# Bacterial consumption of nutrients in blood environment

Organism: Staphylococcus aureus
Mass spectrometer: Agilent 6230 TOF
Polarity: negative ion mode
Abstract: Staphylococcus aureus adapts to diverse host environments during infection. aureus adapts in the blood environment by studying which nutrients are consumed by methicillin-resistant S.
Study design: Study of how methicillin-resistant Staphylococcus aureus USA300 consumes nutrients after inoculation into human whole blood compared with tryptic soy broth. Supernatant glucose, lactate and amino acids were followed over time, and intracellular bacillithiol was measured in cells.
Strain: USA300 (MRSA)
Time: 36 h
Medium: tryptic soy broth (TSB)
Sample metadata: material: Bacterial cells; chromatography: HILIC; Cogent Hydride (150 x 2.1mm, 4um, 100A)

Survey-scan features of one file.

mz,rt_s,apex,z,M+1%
467.255,686,1.7e4,-,-
637.331,686,1.7e4,-,-
697.339,686,1.5e4,-,-
798.379,686,1.5e4,-,-
403.182,686,1.5e4,-,-
513.259,686,1.4e4,-,-
667.363,686,1.3e4,-,-
625.318,686,1.2e4,-,-
283.103,686,1.0e4,-,-
721.360,686,9.9e3,-,-
722.358,686,9.8e3,-,-
508.281,686,8.9e3,-,-
744.432,686,8.5e3,-,-
793.449,687,5.3e4,-,-
429.197,687,4.8e4,-,-
521.285,687,4.8e4,1,34
267.144,687,2.9e4,-,-
490.275,687,2.4e4,-,-
366.211,687,2.4e4,-,-
534.302,687,2.3e4,-,-
482.235,687,2.3e4,-,-
459.210,687,2.3e4,-,-
496.261,687,2.1e4,-,-
616.334,687,2.1e4,-,-
564.312,687,1.8e4,-,-
473.231,687,1.4e4,-,-
338.181,687,1.4e4,-,-
565.310,687,1.3e4,-,-
682.349,687,1.3e4,-,-
437.245,687,1.1e4,-,-
470.250,687,1.0e4,-,-
717.396,687,1.0e4,-,-
1055.608,687,9.6e3,-,-
415.177,687,9.1e3,-,-
483.228,687,8.8e3,-,-
671.352,687,8.7e3,-,-
639.330,687,8.1e3,-,-
593.307,687,7.3e3,-,-
789.416,687,6.3e3,-,-
776.416,687,6.2e3,-,-
425.209,688,5.2e4,-,-
644.343,688,4.5e4,-,-
460.273,688,4.2e4,-,-
354.177,688,4.0e4,-,-
656.380,688,3.3e4,1,62
612.370,688,2.8e4,-,-
713.401,688,2.8e4,1,59
631.355,688,2.1e4,-,-
351.179,688,2.1e4,-,-
525.336,688,2.1e4,-,-
360.224,688,2.1e4,-,-
274.140,688,2.0e4,-,-
365.196,688,2.0e4,-,-
607.297,688,1.9e4,1,49
718.308,688,1.7e4,-,-
411.198,688,1.6e4,-,-
491.267,688,1.6e4,-,-
626.382,688,1.4e4,-,-
567.300,688,9.8e3,-,-
264.938,688,9.6e3,-,-
472.272,688,9.3e3,-,-
573.310,688,9.3e3,-,-
558.320,689,3.5e4,-,-
245.061,689,2.9e4,-,-
159.979,689,1.4e4,-,-
383.184,689,1.4e4,-,-
160.976,689,1.2e4,-,-
386.238,689,1.2e4,-,-
313.050,689,1.2e4,-,-
148.949,689,1.1e4,-,-
767.447,689,1.0e4,-,-
476.249,689,9.6e3,-,-
697.412,689,6.7e3,-,-
327.065,690,3.1e4,-,-
571.299,690,2.7e4,-,-
84.009,690,2.2e4,-,-
658.361,690,2.0e4,1,57
427.180,690,1.2e4,-,-
375.062,690,1.1e4,-,-
216.935,690,7.2e3,-,-
244.165,690,7.1e3,-,-
426.269,691,3.1e4,1,31
215.138,691,1.7e4,-,-
628.349,691,1.5e4,1,64
665.338,691,1.2e4,-,-
389.038,691,8.8e3,-,-
937.522,691,7.6e3,-,-
395.052,691,7.4e3,-,-
666.350,691,6.3e3,-,-
421.223,692,5.0e4,1,31
174.955,692,4.5e4,-,-
310.151,692,4.3e4,1,18
614.334,692,4.3e4,1,43
299.168,692,3.6e4,-,-
364.197,692,3.3e4,-,-
391.164,692,3.2e4,-,-
267.056,692,3.0e4,-,-
367.175,692,2.5e4,-,-
275.055,692,2.3e4,-,-
355.233,692,2.3e4,-,-
177.086,692,2.2e4,-,-
201.123,692,2.0e4,-,-
753.432,692,1.6e4,1,49
810.448,692,1.2e4,-,-
189.040,692,1.2e4,-,-
216.059,692,1.1e4,-,-
369.168,692,1.1e4,-,-
199.068,692,9.7e3,-,-
725.385,692,9.6e3,-,-
203.056,693,4.5e4,-,-
523.265,693,4.2e4,1,32
230.074,693,3.8e4,-,-
416.248,693,2.4e4,-,-
397.183,693,2.2e4,1,23
263.171,693,1.9e4,-,-
343.042,693,1.6e4,-,-
442.262,693,1.6e4,-,-
205.053,693,1.5e4,-,-
242.942,693,1.5e4,-,-
661.288,693,1.4e4,-,-
443.262,693,1.2e4,-,-
351.088,693,1.1e4,-,-
471.213,693,1.0e4,-,-
601.287,693,8.8e3,-,-
441.209,693,8.8e3,-,-
715.377,693,8.0e3,-,-
333.016,693,6.3e3,-,-
832.423,694,3.6e4,1,47
956.540,694,3.2e4,1,60
213.084,694,3.2e4,-,-
517.278,694,3.0e4,-,-
167.058,694,2.1e4,-,-
119.946,694,2.0e4,-,-
172.941,694,1.1e4,-,-
169.055,694,8.7e3,-,-
560.303,694,6.7e3,-,-
414.151,694,6.7e3,-,-
950.397,694,6.5e3,-,-
507.263,695,3.2e4,-,-
402.234,695,2.7e4,1,26
346.197,695,2.5e4,-,-
372.223,695,2.3e4,-,-
683.403,695,2.2e4,1,42
415.183,695,2.1e4,-,-
474.243,695,1.5e4,-,-
492.258,695,1.4e4,-,-
129.975,695,1.4e4,-,-
432.242,695,1.3e4,-,-
539.278,695,1.3e4,-,-
618.328,695,1.3e4,-,-
456.276,695,1.2e4,-,-
255.108,695,1.2e4,-,-
514.270,695,1.2e4,-,-
393.175,695,1.1e4,-,-
566.291,695,1.0e4,-,-
596.368,695,1.0e4,-,-
269.090,695,9.6e3,-,-
670.386,695,7.9e3,-,-
587.336,695,7.1e3,-,-
700.331,695,6.9e3,-,-
222.049,695,6.4e3,-,-
792.491,695,6.3e3,-,-
702.379,695,6.1e3,-,-
565.247,695,6.0e3,-,-
337.163,696,3.9e4,1,20
293.137,696,3.1e4,-,-
586.353,696,1.9e4,-,-
522.273,696,1.8e4,-,-
329.113,696,1.5e4,-,-
509.247,696,1.3e4,1,41
383.174,696,1.2e4,-,-
468.223,696,1.1e4,-,-
496.248,696,1.1e4,-,-
351.084,696,1.0e4,-,-
361.161,696,7.9e3,-,-
792.858,696,6.4e3,-,-
540.272,696,6.2e3,-,-
808.398,697,2.3e4,1,50
477.254,697,2.1e4,-,-
598.347,697,1.2e4,-,-
245.023,697,1.2e4,-,-
316.947,697,1.0e4,-,-
630.330,697,1.0e4,-,-
441.053,697,9.3e3,-,-
352.166,697,8.7e3,-,-
319.063,697,8.5e3,-,-
349.061,697,7.0e3,-,-
417.050,697,6.5e3,-,-
284.119,698,5.3e4,-,-
190.037,698,4.5e4,-,-
484.243,698,4.2e4,1,22
392.160,698,3.5e4,-,-
1158.093,698,3.2e4,1,33
775.328,698,2.8e4,1,36
283.120,698,2.5e4,-,-
438.210,698,2.2e4,-,-
417.165,698,2.1e4,-,-
1134.652,698,2.0e4,1,62
457.276,698,1.9e4,-,-
508.258,698,1.9e4,-,-
